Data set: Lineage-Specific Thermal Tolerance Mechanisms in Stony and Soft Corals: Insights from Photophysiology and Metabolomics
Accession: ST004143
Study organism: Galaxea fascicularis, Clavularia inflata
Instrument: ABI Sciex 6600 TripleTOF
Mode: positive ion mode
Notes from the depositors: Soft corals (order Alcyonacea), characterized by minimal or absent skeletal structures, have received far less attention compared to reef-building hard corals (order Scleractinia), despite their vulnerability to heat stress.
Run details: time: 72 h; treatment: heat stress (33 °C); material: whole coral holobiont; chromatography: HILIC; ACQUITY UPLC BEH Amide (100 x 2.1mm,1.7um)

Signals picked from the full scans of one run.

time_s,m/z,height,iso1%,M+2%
140,682.562,5.1e6,-,-
140,882.680,1.7e6,-,-
140,417.788,1.5e6,-,-
140,144.982,1.1e6,-,-
140,136.112,1.1e6,-,-
140,810.638,1.2e7,51,-
140,330.336,5.5e6,-,-
140,429.420,5.4e6,-,-
140,684.574,5.3e6,47,-
140,824.652,4.9e6,49,-
140,636.496,4.0e6,-,-
140,284.295,3.7e6,-,-
140,828.551,3.4e6,-,-
140,822.635,3.1e6,-,-
140,778.575,2.5e6,-,-
140,70.949,2.3e6,-,-
140,520.363,1.1e6,-,-
140,655.537,1.0e6,-,-
140,75.055,9.6e5,-,-
141,764.558,6.4e6,37,-
141,85.399,6.3e6,-,-
141,838.624,5.0e6,43,-
141,830.566,5.0e6,58,-
141,88.737,4.8e6,-,-
141,500.395,4.5e6,35,-
141,656.545,4.1e6,-,-
141,87.068,3.4e6,-,-
141,808.108,2.3e6,-,-
141,759.531,1.5e6,-,-
142,297.185,1.0e7,23,-
142,826.619,9.2e6,-,-
142,86.957,8.6e6,-,-
142,88.512,5.6e6,-,-
142,804.584,5.3e6,-,-
142,299.201,5.1e6,-,-
142,805.592,5.1e6,-,-
142,85.510,4.9e6,-,-
142,750.541,4.1e6,-,-
142,315.196,3.8e6,-,-
142,90.067,2.9e6,-,-
